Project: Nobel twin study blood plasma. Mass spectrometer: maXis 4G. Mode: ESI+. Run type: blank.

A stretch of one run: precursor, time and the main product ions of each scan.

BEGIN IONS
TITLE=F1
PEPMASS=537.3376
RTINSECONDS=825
80.947 5
135.115 6
162.055 5
253.142 5
281.298 12
282.283 19
283.281 9
291.125 6
311.312 7
318.795 6
319.804 5
320.118 5
371.097 10
379.787 8
453.790 14
471.798 11
475.505 5
507.821 5
523.304 5
535.309 9
535.519 5
537.339 100
END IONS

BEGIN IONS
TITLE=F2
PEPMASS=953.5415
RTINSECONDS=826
107.048 14
149.058 15
159.082 8
163.111 100
164.116 18
205.123 11
415.169 9
563.228 68
564.231 14
619.289 35
620.287 15
621.297 9
675.355 37
676.360 13
711.287 8
729.292 31
730.294 9
731.298 7
731.411 35
732.416 10
785.346 10
786.357 8
END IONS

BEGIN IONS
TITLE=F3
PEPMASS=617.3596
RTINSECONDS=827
133.100 10
163.113 9
203.142 44
219.173 100
220.183 11
244.035 14
259.169 23
276.030 15
285.124 11
287.090 10
290.040 16
306.075 10
336.125 37
338.117 23
353.137 11
540.001 11
572.996 10
582.316 9
589.299 9
590.337 15
615.588 12
617.359 75
END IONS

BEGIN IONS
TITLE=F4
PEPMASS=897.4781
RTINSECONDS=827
107.048 15
121.062 10
149.059 17
163.111 87
184.070 7
205.121 16
219.174 14
355.073 7
416.181 11
471.238 11
563.229 100
564.228 37
619.288 66
620.264 12
675.360 26
676.354 7
711.276 8
729.293 26
730.305 16
731.305 9
731.410 14
767.330 9
END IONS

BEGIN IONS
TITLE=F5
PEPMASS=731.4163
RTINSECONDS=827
124.998 15
147.082 24
163.112 92
164.113 26
165.116 14
171.060 14
175.065 13
184.070 100
209.012 16
239.099 13
263.131 13
337.269 14
339.291 19
341.298 13
427.012 15
551.788 14
626.327 14
727.577 23
727.655 26
729.510 14
729.594 20
731.417 61
END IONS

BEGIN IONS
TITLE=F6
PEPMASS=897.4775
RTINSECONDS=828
83.050 16
107.048 24
147.081 21
149.057 29
163.110 100
164.111 22
184.073 39
219.170 13
254.804 13
305.977 30
415.177 17
563.227 96
564.231 22
619.289 64
620.309 14
675.365 31
676.365 14
729.281 25
730.284 30
731.415 28
894.515 19
895.521 16
END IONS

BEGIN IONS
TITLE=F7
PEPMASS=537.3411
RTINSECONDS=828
80.947 8
203.049 10
215.084 8
269.089 9
279.278 9
280.268 12
281.269 12
282.277 35
283.294 12
285.044 11
285.958 12
297.286 9
336.812 12
366.237 10
412.950 8
426.797 15
444.799 8
466.248 11
493.270 12
507.806 12
535.531 12
537.337 100
END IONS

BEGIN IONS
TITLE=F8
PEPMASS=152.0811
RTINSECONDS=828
97.041 13
110.060 8
111.090 11
124.082 11
133.931 6
152.084 100
END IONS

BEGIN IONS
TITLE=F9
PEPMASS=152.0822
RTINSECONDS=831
92.904 9
110.068 24
124.056 20
124.080 8
132.977 10
135.056 4
135.925 14
152.084 100
END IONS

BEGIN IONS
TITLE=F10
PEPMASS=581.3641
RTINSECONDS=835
123.057 10
135.074 9
148.053 10
149.178 12
171.075 10
185.119 10
201.020 12
209.075 10
245.081 12
257.140 10
258.869 10
277.144 11
279.096 10
281.922 10
290.959 11
317.067 9
378.782 12
385.110 9
470.241 10
547.582 9
578.685 12
581.367 100
END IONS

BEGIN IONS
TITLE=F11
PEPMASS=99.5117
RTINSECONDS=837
88.004 19
97.008 100
98.007 21
END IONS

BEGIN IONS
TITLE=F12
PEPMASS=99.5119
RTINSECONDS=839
78.998 35
82.064 18
88.003 67
89.003 25
97.010 100
END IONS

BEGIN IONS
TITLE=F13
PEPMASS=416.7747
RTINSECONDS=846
80.947 100
82.944 36
86.076 9
108.039 11
158.964 7
163.909 9
190.902 37
203.033 9
212.877 10
227.129 10
239.046 8
242.963 9
248.984 11
250.070 8
251.036 10
295.150 7
296.905 9
301.174 8
350.130 10
376.738 10
379.021 7
415.001 7
END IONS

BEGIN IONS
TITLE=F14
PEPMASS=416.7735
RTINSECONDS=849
80.948 100
82.891 12
82.942 45
89.993 15
90.976 22
93.055 13
135.077 15
148.930 12
151.027 19
175.024 12
188.907 10
190.910 19
213.013 15
218.916 13
220.970 11
250.862 15
283.126 20
309.940 17
337.170 12
363.115 12
394.782 14
414.426 18
END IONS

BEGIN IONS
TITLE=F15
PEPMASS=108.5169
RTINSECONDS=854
88.008 100
END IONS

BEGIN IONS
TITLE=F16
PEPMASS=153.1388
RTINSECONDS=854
107.060 7
108.046 12
110.071 22
111.089 8
124.089 11
133.925 10
134.096 14
136.096 8
153.139 100
END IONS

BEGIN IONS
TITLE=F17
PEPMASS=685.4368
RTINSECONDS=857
80.950 14
81.070 24
82.945 13
157.011 18
208.901 14
214.057 15
235.910 14
329.163 15
340.309 16
343.998 14
369.111 14
387.282 12
391.299 14
442.937 17
512.678 15
551.350 17
557.396 15
663.035 13
682.111 25
682.182 14
682.727 22
685.433 100
END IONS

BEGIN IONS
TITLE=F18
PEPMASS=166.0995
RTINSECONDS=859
80.949 66
83.058 37
84.065 31
107.083 16
107.964 14
109.073 18
120.942 11
122.069 20
123.088 23
124.087 65
125.013 10
125.081 41
148.083 16
149.087 34
150.075 21
166.097 100
END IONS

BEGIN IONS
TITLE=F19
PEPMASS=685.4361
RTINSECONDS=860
317.213 1
685.436 100
END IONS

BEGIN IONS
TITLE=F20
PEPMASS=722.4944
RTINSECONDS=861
327.075 6
383.141 8
495.265 10
551.333 5
663.455 13
664.452 5
685.436 100
686.440 26
END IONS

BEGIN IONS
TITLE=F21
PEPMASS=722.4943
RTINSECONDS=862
383.138 6
439.199 6
495.265 8
551.331 6
607.392 4
663.456 12
664.457 6
685.435 100
686.439 34
END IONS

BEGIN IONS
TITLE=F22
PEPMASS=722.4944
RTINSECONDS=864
383.140 5
439.202 6
495.267 9
551.330 7
663.454 13
664.459 5
685.436 100
686.439 31
END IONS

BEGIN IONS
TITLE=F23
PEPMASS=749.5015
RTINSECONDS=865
83.059 23
87.054 100
184.072 12
327.078 5
383.142 7
439.208 4
495.266 9
551.318 7
663.451 10
685.435 26
686.442 39
687.432 8
688.448 5
END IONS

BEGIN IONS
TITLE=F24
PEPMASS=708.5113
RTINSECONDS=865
184.074 24
185.077 11
291.081 10
307.110 12
327.081 53
328.080 12
383.139 36
384.141 12
439.201 72
440.216 12
495.267 96
496.281 16
551.335 70
552.346 32
607.391 81
608.402 35
663.450 100
664.455 56
665.473 29
687.461 10
691.416 11
708.513 79
END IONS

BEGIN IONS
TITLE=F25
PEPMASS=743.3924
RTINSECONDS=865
83.060 12
184.073 10
685.438 100
686.442 43
687.448 9
743.394 12
END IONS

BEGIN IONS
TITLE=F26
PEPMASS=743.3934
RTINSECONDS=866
80.948 6
83.060 14
184.074 9
685.437 100
686.439 48
687.441 10
743.391 12
END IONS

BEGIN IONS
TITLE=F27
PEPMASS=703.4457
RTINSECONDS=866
80.947 4
137.060 5
147.113 5
168.986 7
184.073 100
185.075 9
324.026 5
327.074 24
363.277 4
383.145 21
389.960 5
439.207 15
495.259 26
496.278 10
551.328 24
607.384 7
663.461 21
685.444 5
700.332 6
700.684 6
701.409 82
701.526 8
END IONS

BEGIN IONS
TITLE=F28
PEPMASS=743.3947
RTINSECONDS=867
80.948 6
83.060 13
184.073 21
685.435 100
686.440 38
687.438 8
743.392 9
END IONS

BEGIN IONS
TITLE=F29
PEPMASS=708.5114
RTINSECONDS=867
141.052 10
184.074 26
251.048 16
327.078 32
383.141 69
384.146 10
439.201 79
440.203 11
495.267 100
496.274 33
551.284 17
551.332 68
552.337 10
607.389 53
608.391 20
609.402 12
663.450 100
664.463 49
665.463 15
687.465 22
705.519 11
708.516 70
END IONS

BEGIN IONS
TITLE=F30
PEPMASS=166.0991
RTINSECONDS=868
82.942 8
84.078 13
107.061 22
122.071 10
124.087 84
125.082 28
126.075 12
126.099 9
148.086 35
149.082 19
150.053 11
166.101 100
END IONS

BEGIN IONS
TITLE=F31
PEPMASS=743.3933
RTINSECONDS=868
80.947 9
82.945 12
83.060 10
161.020 5
184.073 70
185.075 5
675.411 4
685.435 100
686.356 4
686.440 31
687.441 9
703.449 7
END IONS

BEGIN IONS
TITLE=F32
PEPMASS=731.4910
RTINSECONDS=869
125.001 5
184.073 50
339.283 4
686.440 68
687.442 100
688.446 19
689.449 6
729.373 5
729.592 11
END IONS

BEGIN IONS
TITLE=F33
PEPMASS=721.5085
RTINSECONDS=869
184.074 10
439.208 5
495.264 4
663.453 5
685.437 100
686.432 12
721.512 6
END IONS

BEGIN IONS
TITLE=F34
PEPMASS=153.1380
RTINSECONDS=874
81.040 3
104.905 3
111.064 6
111.090 2
112.087 5
112.108 4
124.086 4
133.076 4
153.136 100
END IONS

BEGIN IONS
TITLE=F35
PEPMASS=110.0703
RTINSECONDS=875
78.998 2
83.061 2
84.043 2
88.003 1
97.010 7
100.015 2
110.071 100
END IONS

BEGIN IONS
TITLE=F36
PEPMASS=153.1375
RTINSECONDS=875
97.072 3
111.066 2
111.087 2
113.045 1
136.047 3
136.082 2
136.115 3
137.117 2
153.137 100
END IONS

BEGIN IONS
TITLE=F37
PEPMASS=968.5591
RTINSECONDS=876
86.095 8
146.980 24
158.963 17
226.953 30
286.990 13
294.945 9
362.919 6
627.536 9
649.514 35
650.522 16
650.579 9
652.599 8
773.508 21
774.505 6
832.583 100
833.583 44
833.643 20
834.597 20
835.589 6
835.668 9
900.574 16
903.500 6
END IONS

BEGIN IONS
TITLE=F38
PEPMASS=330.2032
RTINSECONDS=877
124.087 37
125.069 6
148.085 10
149.072 4
165.114 38
166.099 6
207.125 100
208.125 12
230.140 17
328.108 4
330.205 17
END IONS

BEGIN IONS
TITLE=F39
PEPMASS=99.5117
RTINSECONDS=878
78.999 14
83.995 4
88.004 61
89.001 12
97.009 100
98.007 16
END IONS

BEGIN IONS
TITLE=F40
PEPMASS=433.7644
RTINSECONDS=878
86.096 23
125.001 15
152.999 6
153.993 7
154.965 7
163.015 22
167.035 6
181.025 8
184.073 100
185.007 6
185.076 7
223.026 6
229.036 10
264.270 10
265.072 8
358.171 10
361.168 35
362.171 10
363.170 9
425.293 6
426.297 6
433.766 9
END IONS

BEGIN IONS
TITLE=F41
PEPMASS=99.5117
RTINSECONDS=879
78.999 20
83.995 4
88.004 61
89.001 11
97.009 100
98.007 20
END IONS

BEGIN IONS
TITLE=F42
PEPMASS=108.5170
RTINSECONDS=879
75.943 14
78.996 18
84.040 5
87.003 10
88.005 61
89.004 12
90.001 9
97.008 100
97.934 6
98.013 59
106.011 10
107.012 22
END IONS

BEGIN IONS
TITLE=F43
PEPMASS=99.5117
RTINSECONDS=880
78.998 18
83.996 4
88.004 65
89.001 7
97.009 100
98.005 18
END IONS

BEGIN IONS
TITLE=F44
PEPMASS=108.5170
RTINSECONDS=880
75.942 7
76.105 19
78.998 12
84.946 12
85.024 12
87.003 61
88.003 78
89.122 16
91.938 9
96.011 47
97.006 28
97.914 8
98.012 100
98.080 14
98.128 15
98.949 17
98.991 19
99.932 14
99.946 13
105.011 29
106.009 17
107.012 36
END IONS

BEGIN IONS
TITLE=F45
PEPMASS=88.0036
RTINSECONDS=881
77.998 67
80.939 57
83.927 31
83.999 56
86.004 100
88.004 70
END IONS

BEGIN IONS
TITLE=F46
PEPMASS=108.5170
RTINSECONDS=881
77.998 8
82.998 8
84.002 5
86.006 6
87.004 100
88.005 16
89.009 8
90.953 4
92.999 4
94.011 5
95.011 12
96.009 56
97.010 10
98.013 40
99.012 4
105.013 10
105.038 8
106.013 8
END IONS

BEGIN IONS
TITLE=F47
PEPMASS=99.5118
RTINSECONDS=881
78.998 18
83.997 5
87.003 21
88.004 54
89.001 11
96.008 13
97.009 100
98.006 24
END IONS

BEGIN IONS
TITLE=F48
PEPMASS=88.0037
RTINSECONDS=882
77.999 100
82.999 20
86.006 65
86.055 30
88.000 20
END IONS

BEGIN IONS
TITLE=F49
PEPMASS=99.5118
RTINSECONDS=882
77.999 21
78.998 37
87.003 61
88.003 67
88.025 9
89.001 17
93.002 6
96.009 43
97.009 100
98.004 19
END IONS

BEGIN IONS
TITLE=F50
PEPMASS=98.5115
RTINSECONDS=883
77.999 35
78.985 6
78.999 8
83.001 6
84.001 7
86.000 7
87.003 100
88.003 40
96.009 72
97.010 65
END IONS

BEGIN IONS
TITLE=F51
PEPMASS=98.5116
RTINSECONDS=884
76.998 9
77.997 22
78.999 11
82.994 8
86.008 11
87.004 100
88.004 45
89.000 24
96.009 75
97.008 53
END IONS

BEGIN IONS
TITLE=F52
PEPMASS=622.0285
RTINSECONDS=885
164.957 2
167.936 3
188.954 2
212.921 3
225.927 3
232.999 3
247.936 3
269.935 4
287.947 5
288.929 3
289.945 4
331.951 3
350.743 2
351.956 3
378.816 2
477.985 5
503.135 2
505.840 4
540.010 10
551.439 3
558.016 6
622.031 100
END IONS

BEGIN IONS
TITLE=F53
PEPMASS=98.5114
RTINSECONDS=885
77.999 32
85.025 7
86.006 11
87.003 100
88.004 34
88.023 4
94.068 6
95.011 6
96.008 33
96.032 12
97.008 12
END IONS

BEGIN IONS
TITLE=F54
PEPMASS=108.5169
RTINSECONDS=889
77.001 6
77.998 19
82.995 9
86.008 10
87.003 100
87.029 5
89.940 4
90.902 6
95.009 9
96.009 100
97.027 5
98.013 6
99.003 5
99.017 4
105.015 6
106.036 5
END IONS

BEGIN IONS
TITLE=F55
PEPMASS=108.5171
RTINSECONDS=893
76.019 4
77.997 42
81.940 8
82.996 8
87.003 100
92.040 5
95.011 8
96.009 44
97.028 11
98.015 9
99.014 4
99.947 8
105.014 5
END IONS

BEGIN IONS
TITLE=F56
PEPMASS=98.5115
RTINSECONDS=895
77.998 33
86.005 8
87.004 100
90.986 5
96.009 85
97.007 6
END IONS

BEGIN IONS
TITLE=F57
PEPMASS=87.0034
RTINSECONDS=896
80.339 14
84.014 38
87.006 100
END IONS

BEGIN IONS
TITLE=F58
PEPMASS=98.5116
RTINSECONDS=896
77.998 27
82.996 9
87.003 100
96.008 68
END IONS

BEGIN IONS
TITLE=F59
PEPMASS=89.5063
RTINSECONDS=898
77.998 13
81.936 20
82.997 4
87.004 100
END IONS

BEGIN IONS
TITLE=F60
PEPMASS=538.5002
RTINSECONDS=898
150.969 16
258.829 15
302.820 15
307.928 17
316.881 15
319.888 16
321.932 17
355.188 15
453.943 16
460.809 19
463.774 18
476.227 17
485.035 19
497.756 23
503.107 15
505.431 17
507.491 22
508.581 17
509.997 100
519.010 50
519.503 21
527.002 23
END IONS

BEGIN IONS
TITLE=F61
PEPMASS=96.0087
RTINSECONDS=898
77.001 4
77.998 31
87.003 100
88.004 6
96.007 26
END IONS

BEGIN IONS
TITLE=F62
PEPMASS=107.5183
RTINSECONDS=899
77.000 8
77.999 15
81.937 10
86.006 18
87.003 100
88.931 14
90.948 5
95.010 6
96.009 32
99.948 15
105.933 9
END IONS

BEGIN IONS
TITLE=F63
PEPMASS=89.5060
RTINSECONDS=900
77.998 21
79.018 6
81.938 5
82.996 6
86.005 6
87.004 100
END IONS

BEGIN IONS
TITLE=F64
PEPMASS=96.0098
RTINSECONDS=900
77.001 6
77.998 24
81.938 10
82.996 7
87.004 100
90.947 8
96.009 27
END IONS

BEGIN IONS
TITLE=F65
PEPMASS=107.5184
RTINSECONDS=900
77.998 50
79.001 5
81.936 11
81.998 7
82.982 5
82.997 7
83.015 5
86.006 63
87.005 100
87.925 5
88.005 8
88.930 19
89.940 5
90.947 5
95.011 20
96.009 80
96.997 6
98.009 11
98.942 11
99.013 17
99.949 5
105.016 7
END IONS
